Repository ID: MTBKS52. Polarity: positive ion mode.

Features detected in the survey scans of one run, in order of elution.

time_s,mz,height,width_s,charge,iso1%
385,102.513,3.0e0,5,-,-
386,101.009,3.0e0,4,-,-
386,124.956,3.0e0,4,-,-
387,419.106,2.3e1,4,-,-
387,729.194,1.6e1,3,-,-
387,171.989,1.1e1,6,-,-
387,141.002,2.0e0,5,-,-
388,171.995,1.0e1,3,-,-
388,151.946,3.0e0,3,-,-
388,100.511,1.0e1,3,-,-
388,565.169,3.0e0,5,-,-
389,130.018,5.1e0,4,-,-
389,145.937,2.1e1,7,-,-
389,102.026,9.1e0,4,-,-
389,551.210,5.1e0,4,-,-
390,202.955,3.0e0,6,-,-
390,102.011,6.8e0,7,-,-
391,113.021,4.1e0,3,-,-
391,112.519,8.1e0,4,-,-
392,186.956,3.7e1,7,-,-
392,147.967,5.1e0,5,-,-
393,158.006,2.1e1,9,-,-
393,111.522,1.3e1,4,-,-
393,238.932,2.0e0,3,-,-
393,154.994,1.4e1,7,-,-
393,102.123,3.0e0,5,-,-
394,115.965,1.6e1,6,-,-
394,100.010,4.2e0,5,-,-
394,117.931,7.1e0,8,-,-
395,139.982,9.4e0,4,-,-
395,117.956,8.1e0,3,-,-
395,143.038,5.1e0,7,-,-
395,549.306,2.4e1,4,-,-
395,169.971,1.1e1,6,-,-
395,102.088,3.0e0,5,-,-
396,140.957,4.1e0,5,-,-
397,800.283,1.6e1,3,1,50
397,204.962,4.1e0,3,-,-
397,155.997,3.0e0,5,-,-
397,156.961,7.1e0,6,-,-
397,127.969,3.0e0,5,-,-
398,493.155,3.0e0,2,-,-
398,112.961,1.5e1,12,-,-
398,139.988,8.4e0,4,-,-
400,158.003,1.9e1,2,-,-
400,101.014,2.0e0,5,-,-
400,117.963,8.1e0,9,-,-
402,112.017,2.2e1,4,-,-
403,111.524,7.1e0,5,-,-
403,258.871,5.1e0,3,-,-
403,102.013,1.0e1,4,-,-
403,100.008,3.0e0,3,-,-
404,110.018,2.1e1,28,-,-
404,979.295,3.0e0,5,-,-
406,126.963,8.1e0,4,-,-
406,111.987,1.6e1,4,-,-
406,358.827,3.0e0,2,-,-
407,154.993,1.8e1,5,-,-
407,158.004,1.5e1,7,-,-
407,146.972,3.0e0,4,-,-
407,955.228,2.0e0,5,-,-
408,111.982,2.1e1,4,-,-
409,241.886,1.2e1,4,-,-
409,143.043,7.1e0,5,-,-
410,102.505,4.1e0,6,-,-
411,102.010,7.1e0,2,-,-
412,158.000,1.4e1,6,-,-
412,100.010,6.1e0,3,-,-
414,143.960,9.6e0,5,-,-
414,111.984,2.1e1,7,-,-
414,144.988,7.1e0,2,-,-
414,102.030,5.1e0,5,-,-
415,159.972,1.3e1,3,-,-
415,112.954,7.1e0,5,-,-
415,171.994,1.8e1,15,-,-
415,185.986,5.1e0,4,-,-
416,100.509,1.6e1,10,-,-
416,169.977,1.7e1,7,-,-
416,143.049,5.1e0,4,-,-
417,869.264,4.1e0,5,-,-
417,171.152,4.1e0,4,-,-
418,112.518,6.1e0,14,-,-
418,152.995,2.0e0,3,-,-
419,126.963,9.1e0,3,-,-
419,110.526,5.1e0,5,-,-
419,273.169,3.1e0,4,-,-
420,112.016,3.4e1,17,-,-
420,497.145,2.7e1,6,-,-
420,112.959,1.7e1,4,-,-
420,169.981,1.4e1,6,-,-
421,137.985,8.8e0,3,-,-
422,101.509,3.0e0,4,-,-
423,154.988,1.6e1,4,-,-
423,271.195,4.1e0,6,-,-
424,130.008,9.4e0,5,-,-
425,102.090,4.1e0,5,-,-
425,143.961,1.0e1,4,-,-
426,112.964,1.3e1,6,-,-
426,143.956,7.1e0,5,-,-
428,177.132,2.0e1,5,-,-
428,375.283,1.0e1,4,-,-
428,363.172,9.1e0,6,-,-
428,199.985,6.1e0,2,-,-
428,149.133,3.6e1,6,-,-
428,360.286,3.3e1,5,-,-
428,528.165,3.0e1,3,-,-
428,374.296,2.8e1,6,-,-
429,385.152,3.3e1,5,-,-
429,384.163,1.8e1,3,-,-
429,362.139,8.1e0,5,-,-
430,137.992,5.1e0,4,-,-
430,497.142,2.5e1,3,-,-
430,257.190,1.5e1,6,-,-
430,117.933,6.1e0,5,-,-
431,558.169,6.1e0,3,-,-
431,187.963,2.6e0,4,-,-
431,111.987,2.2e1,6,-,-
431,267.066,1.1e1,3,-,-
432,130.003,6.1e0,8,-,-
432,138.975,5.1e0,6,-,-
432,111.522,7.8e0,8,-,-
433,144.980,5.1e0,3,-,-
433,169.980,1.5e1,4,-,-
433,365.147,1.5e1,3,-,-
433,124.958,5.1e0,4,-,-
433,676.245,4.1e0,4,-,-
434,171.994,1.6e1,6,-,-
434,149.952,7.1e0,3,-,-
434,110.018,2.6e1,5,-,-
434,117.962,1.0e1,3,-,-
434,147.970,6.1e0,4,-,-
434,391.280,4.1e0,4,-,-
435,137.138,6.1e0,5,-,-
436,102.012,1.1e1,4,-,-
436,143.962,8.6e0,5,-,-
436,129.950,3.0e0,5,-,-
437,115.965,1.7e1,17,-,-
437,139.982,1.7e1,4,-,-
437,135.082,3.0e0,4,-,-
438,156.963,1.4e1,3,-,-
438,331.086,9.8e0,3,-,-
439,158.003,1.5e1,8,-,-
439,101.506,3.0e0,5,-,-
439,143.043,4.1e0,4,-,-
440,114.968,1.3e1,5,-,-
440,117.932,6.1e0,4,-,-
440,159.965,1.5e1,4,-,-
440,109.024,4.1e0,4,-,-
441,110.515,4.1e0,7,-,-
442,143.957,1.2e1,4,-,-
442,113.018,9.1e0,3,-,-
442,111.519,8.3e0,7,-,-
442,131.964,7.1e0,6,-,-
442,473.128,6.4e0,4,-,-
442,401.161,3.0e0,3,-,-
442,141.959,3.4e1,3,-,-
442,149.948,7.1e0,6,-,-
443,208.956,5.1e0,4,-,-
444,126.965,1.2e1,6,-,-
444,102.037,6.1e0,7,-,-
444,139.991,1.9e1,5,-,-
444,114.015,4.1e0,6,-,-
444,176.980,4.1e0,5,-,-
445,100.509,1.7e1,19,-,-
445,153.984,6.1e0,7,-,-
446,112.962,1.8e1,4,-,-
446,110.965,3.0e0,6,-,-
446,114.971,1.0e1,4,-,-
446,130.007,1.0e1,2,-,-
447,169.983,1.8e1,8,-,-
447,303.903,6.1e0,4,-,-
448,241.890,1.4e1,12,-,-
448,127.967,4.1e0,8,-,-
449,238.056,8.4e0,7,-,-
449,214.184,4.1e0,4,-,-
449,165.127,3.0e1,7,-,-
449,323.086,2.1e1,4,-,-
450,112.971,1.5e1,5,-,-
450,323.077,2.2e1,5,-,-
450,176.973,9.8e0,4,-,-
450,110.515,5.1e0,6,-,-
450,279.081,4.1e0,5,-,-
451,145.946,6.1e0,7,-,-
452,105.074,4.1e0,4,-,-
452,142.999,3.0e0,6,-,-
452,159.969,1.1e1,4,-,-
452,160.984,4.1e0,5,-,-
453,259.212,6.2e0,5,-,-
453,387.164,3.5e1,6,-,-
453,685.432,7.1e0,3,-,-
453,486.096,2.0e0,6,-,-
454,267.069,2.1e1,5,-,-
454,283.064,5.1e0,4,-,-
454,348.287,4.8e0,5,-,-
454,278.222,2.7e1,3,-,-
454,159.120,1.6e1,5,-,-
454,213.154,1.3e1,4,-,-
454,159.963,1.3e1,3,-,-
455,158.001,1.2e1,4,-,-
455,102.031,9.8e0,4,-,-
455,112.519,9.1e0,4,-,-
456,184.985,9.1e0,3,-,-
456,130.005,5.1e0,3,-,-
457,121.097,1.2e1,5,-,-
457,597.295,4.1e0,5,-,-
458,601.323,1.7e1,3,-,-
458,111.522,1.0e1,5,-,-
459,105.071,1.0e1,4,-,-
459,145.929,7.4e0,4,-,-
459,569.355,6.1e0,3,-,-
459,125.966,6.1e0,6,-,-
459,139.025,3.0e0,6,-,-
459,485.239,1.6e1,7,-,-
459,111.080,5.1e0,3,-,-
460,119.086,1.8e1,5,-,-
460,117.939,6.8e0,4,-,-
460,113.020,6.1e0,13,-,-
460,133.103,2.0e1,9,-,-
460,273.079,1.5e1,4,-,-
461,100.012,7.1e0,7,-,-
461,272.090,5.1e0,4,-,-
461,126.949,4.1e0,4,-,-
462,102.022,9.1e0,3,-,-
463,109.104,8.1e0,4,-,-
463,143.955,1.1e1,4,-,-
463,291.198,2.0e0,5,-,-
464,130.014,9.1e0,4,-,-
464,137.097,4.1e0,4,-,-
464,269.089,3.3e1,4,-,-
464,124.954,5.1e0,4,-,-
465,154.988,1.7e1,3,-,-
465,119.088,1.2e1,4,-,-
465,112.515,8.1e0,3,-,-
465,241.881,7.1e0,4,-,-
465,114.015,6.1e0,5,-,-
465,236.935,6.1e0,5,-,-
466,137.133,1.1e1,3,-,-
466,102.011,6.1e0,10,-,-
466,171.155,3.9e0,5,-,-
466,140.945,2.0e0,6,-,-
467,111.982,2.0e1,10,-,-
467,100.507,1.5e1,11,-,-
467,115.071,3.0e0,4,-,-
467,102.512,2.0e0,7,-,-
468,112.016,3.6e1,18,-,-
468,201.008,4.1e0,5,-,-
469,137.985,7.1e0,5,-,-
469,126.958,5.1e0,4,-,-
469,110.020,3.3e1,7,-,-
469,138.977,5.1e0,4,-,-
470,111.980,2.2e1,5,-,-
470,156.965,6.1e0,5,-,-
470,158.004,2.0e1,11,-,-
471,145.932,1.2e1,6,-,-
471,130.005,9.1e0,6,-,-
471,236.965,4.1e0,4,-,-
471,679.268,1.0e1,2,-,-
472,262.857,5.1e0,4,-,-
472,505.297,1.1e1,3,-,-
472,569.328,8.1e0,3,-,-
472,112.515,7.1e0,8,-,-
472,155.982,6.1e0,5,-,-
472,309.109,3.0e0,4,-,-
474,131.967,6.1e0,6,-,-
474,370.845,3.0e0,4,-,-
474,568.315,2.6e1,5,-,-
474,100.014,8.1e0,3,-,-
474,281.235,2.2e0,5,-,-
475,551.310,1.8e1,6,-,-
475,100.510,1.7e1,18,-,-
475,159.967,1.5e1,5,-,-
475,532.288,1.1e1,5,-,-
475,531.300,2.5e1,5,-,-
475,258.889,1.1e1,4,-,-
475,199.999,7.6e0,6,-,-
475,485.304,6.1e0,4,-,-
475,129.039,2.0e0,6,-,-
477,127.972,4.1e0,4,-,-
477,111.985,2.5e1,13,-,-
477,200.976,2.0e0,4,-,-
478,236.944,7.1e0,5,-,-
478,143.051,4.1e0,5,-,-
479,607.309,1.1e1,7,-,-
479,121.962,2.0e0,4,-,-
479,102.011,8.1e0,5,-,-
480,117.959,6.3e0,4,-,-
480,111.524,1.0e1,8,-,-
481,568.299,1.2e1,4,-,-
481,130.009,1.1e1,3,-,-
481,102.034,3.0e0,5,-,-
483,171.991,1.3e1,8,-,-
483,100.010,7.1e0,5,-,-
483,113.015,7.1e0,4,-,-
483,154.992,1.9e1,8,-,-
483,111.519,1.5e1,4,-,-
484,143.959,1.3e1,10,-,-
484,602.360,4.1e0,3,-,-
484,110.017,2.6e1,13,-,-
484,258.892,1.0e1,7,-,-
485,171.151,6.1e0,4,-,-
486,165.980,4.1e0,7,-,-
486,102.133,3.0e0,3,-,-
486,139.989,1.8e1,3,-,-
486,124.954,3.0e0,6,-,-
487,159.967,1.3e1,3,-,-
487,241.885,1.6e1,5,-,-
487,115.960,1.0e1,4,-,-
488,182.992,1.5e1,3,-,-
488,145.934,1.4e1,8,-,-
488,184.981,1.2e1,4,-,-
488,282.229,3.0e0,4,-,-
488,113.015,1.0e1,4,-,-
488,130.007,1.0e1,5,-,-
489,140.953,8.1e0,5,-,-
489,100.013,5.1e0,2,-,-
489,137.986,1.0e1,8,-,-
490,100.958,3.0e0,11,-,-
490,124.954,3.0e0,6,-,-
490,174.969,2.0e0,5,-,-
490,159.968,1.6e1,5,-,-
490,267.062,2.0e0,4,-,-
491,114.970,1.2e1,9,-,-
491,156.966,1.1e1,5,-,-
491,146.973,3.0e0,3,-,-
491,184.986,1.2e1,7,-,-
492,142.966,6.1e0,2,-,-
492,165.988,6.1e0,3,-,-
492,208.948,3.5e0,5,-,-
492,169.976,1.7e1,7,-,-
492,139.990,1.5e1,5,-,-
493,112.963,1.6e1,9,-,-
493,115.966,2.0e1,5,-,-
494,241.886,1.5e1,3,-,-
495,228.198,2.5e1,14,-,-
495,169.982,2.1e1,6,-,-
496,282.898,3.0e0,7,-,-
496,114.077,3.0e0,4,-,-
496,110.020,2.6e1,8,-,-
496,111.521,1.4e1,3,-,-
496,117.932,5.2e0,3,-,-
497,145.936,1.8e1,4,-,-
497,159.971,1.4e1,6,-,-
498,129.953,3.0e0,4,-,-
499,246.932,2.0e0,5,-,-
499,158.002,1.7e1,10,-,-
500,111.519,1.0e1,8,-,-
500,100.009,6.2e0,3,-,-
500,101.011,4.1e0,6,-,-
501,117.943,1.2e1,4,-,-
502,130.011,1.1e1,5,-,-
502,149.023,5.1e0,6,-,-
502,171.996,1.6e1,3,-,-
502,153.009,5.1e0,3,-,-
503,102.130,3.0e0,6,-,-
503,103.505,2.0e0,5,-,-
503,159.965,1.4e1,7,-,-
503,102.013,5.1e0,4,-,-
503,112.515,5.1e0,4,-,-
503,163.995,3.0e0,3,-,-
504,169.977,1.7e1,5,-,-
505,140.995,1.4e1,4,-,-
505,124.971,3.0e0,5,-,-
505,110.019,2.8e1,54,-,-
505,236.941,5.1e0,3,-,-
507,115.967,1.9e1,20,-,-
507,143.957,1.5e1,5,-,-
507,113.018,1.1e1,5,-,-
507,110.521,5.4e0,5,-,-
507,169.982,1.6e1,9,-,-
508,126.951,6.1e0,5,-,-
508,265.111,7.5e0,2,-,-
509,139.987,2.0e1,5,-,-
509,158.003,1.9e1,7,-,-
509,112.953,1.2e1,9,-,-
509,283.915,3.0e0,5,-,-
509,145.933,1.5e1,3,-,-
509,226.947,2.0e0,4,-,-
510,127.971,6.1e0,10,-,-
510,154.990,1.4e1,5,-,-
510,153.018,5.1e0,6,-,-
510,497.308,3.0e0,3,-,-
511,303.883,6.1e0,4,-,-
511,169.976,1.6e1,4,-,-
511,111.521,1.2e1,6,-,-
511,131.973,5.1e0,4,-,-
512,241.891,1.6e1,8,-,-
512,139.031,3.7e0,4,-,-
512,147.936,3.0e0,4,-,-
513,111.984,3.0e1,23,-,-
514,187.958,9.1e0,4,-,-
514,102.032,7.8e0,4,-,-
514,100.012,7.1e0,7,-,-
514,101.967,3.0e0,4,-,-
514,137.986,5.6e0,6,-,-
515,115.966,2.2e1,3,-,-
515,143.963,1.1e1,4,-,-
515,117.939,9.1e0,3,-,-
516,117.956,7.1e0,4,-,-
516,213.895,4.1e0,3,-,-
517,145.930,1.0e1,8,-,-
